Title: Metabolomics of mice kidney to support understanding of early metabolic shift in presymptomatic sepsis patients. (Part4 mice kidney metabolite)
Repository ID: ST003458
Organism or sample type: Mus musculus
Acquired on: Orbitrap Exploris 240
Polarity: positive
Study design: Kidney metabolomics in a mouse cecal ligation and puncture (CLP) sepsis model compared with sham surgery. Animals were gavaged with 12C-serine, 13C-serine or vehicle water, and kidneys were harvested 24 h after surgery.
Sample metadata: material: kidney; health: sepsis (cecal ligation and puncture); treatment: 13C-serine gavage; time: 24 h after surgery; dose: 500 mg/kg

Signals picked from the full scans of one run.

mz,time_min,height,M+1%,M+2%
664.331,7.11,1.2e6,84,-
769.881,7.11,1.0e6,-,-
705.057,7.11,9.2e5,122,-
704.973,7.11,8.8e5,144,-
471.258,7.11,7.7e5,-,-
837.473,7.11,6.6e5,-,-
818.948,7.11,5.3e5,115,-
667.363,7.11,4.9e5,-,-
939.629,7.11,4.4e5,236,-
820.215,7.12,2.2e6,-,-
819.964,7.12,2.2e6,59,-
827.691,7.12,2.0e6,-,-
656.172,7.12,1.7e6,-,-
837.724,7.12,1.6e6,51,-
656.373,7.12,1.5e6,-,-
670.380,7.12,1.5e6,-,-
670.581,7.12,1.4e6,-,-
784.938,7.12,1.3e6,-,-
499.270,7.12,1.3e6,-,-
656.573,7.12,1.3e6,-,-
838.106,7.12,1.3e6,-,-
819.713,7.12,1.2e6,69,-
655.972,7.12,1.2e6,-,-
827.191,7.12,1.2e6,51,-
670.781,7.12,1.1e6,-,-
785.189,7.12,1.0e6,-,-
629.370,7.12,9.5e5,-,-
662.355,7.12,8.3e5,-,-
511.328,7.12,8.0e5,-,-
778.909,7.12,7.3e5,-,-
510.282,7.12,7.3e5,-,-
670.179,7.12,6.9e5,-,-
186.112,7.12,5.7e5,-,-
802.575,7.12,5.5e5,-,-
770.970,7.12,4.7e5,-,-
971.022,7.13,2.9e6,-,-
777.019,7.13,2.7e6,-,-
970.771,7.13,2.7e6,76,-
146.117,7.13,2.5e6,-,-
776.819,7.13,2.3e6,-,-
752.678,7.13,2.3e6,54,-
852.442,7.13,2.3e6,149,-
777.219,7.13,2.1e6,-,-
241.204,7.13,1.9e6,-,-
838.775,7.13,1.7e6,-,-
629.083,7.13,1.6e6,-,-
777.419,7.13,1.6e6,-,-
698.907,7.13,1.5e6,-,-
970.520,7.13,1.5e6,-,-
629.334,7.13,1.3e6,-,-
682.557,7.13,1.3e6,-,-
752.427,7.13,1.2e6,130,-
682.356,7.13,1.1e6,-,-
776.617,7.13,1.1e6,78,-
770.429,7.13,1.1e6,-,-
647.684,7.13,9.7e5,-,-
647.516,7.13,8.6e5,93,-
628.833,7.13,8.4e5,-,-
544.317,7.13,8.2e5,-,-
682.758,7.13,7.9e5,-,-
297.158,7.13,6.2e5,-,-
812.944,7.13,5.9e5,102,-
785.439,7.13,5.2e5,-,-
227.175,7.13,5.1e5,-,-
593.328,7.14,3.6e6,29,-
852.694,7.14,3.4e6,65,-
845.918,7.14,2.9e6,85,-
529.300,7.14,2.6e6,30,-
821.460,7.14,2.1e6,62,-
821.708,7.14,2.1e6,-,-
159.065,7.14,2.0e6,-,-
564.281,7.14,1.8e6,104,-
627.689,7.14,1.7e6,90,-
821.207,7.14,1.1e6,-,-
745.912,7.14,9.1e5,-,-
533.341,7.14,8.9e5,-,-
520.350,7.14,7.4e5,-,-
684.881,7.14,7.0e5,93,-
745.411,7.14,6.6e5,204,-
429.308,7.14,4.9e5,-,-
756.432,7.14,4.7e5,-,-
357.116,7.15,2.6e6,-,-
548.356,7.15,2.2e6,-,-
765.413,7.15,1.7e6,-,-
765.614,7.15,1.6e6,-,-
956.515,7.15,1.5e6,88,-
807.455,7.15,1.5e6,-,-
956.766,7.15,1.4e6,58,-
807.204,7.15,1.3e6,68,-
765.818,7.15,1.2e6,-,-
639.025,7.15,9.6e5,75,-
768.393,7.15,8.8e5,-,-
789.095,7.15,7.8e5,-,-
229.144,7.15,7.4e5,-,-
789.435,7.15,4.5e5,-,-
586.840,7.16,2.1e6,56,-
697.898,7.16,1.5e6,-,-
697.648,7.16,1.2e6,137,-
819.265,7.16,1.2e6,-,-
515.320,7.16,1.1e6,-,-
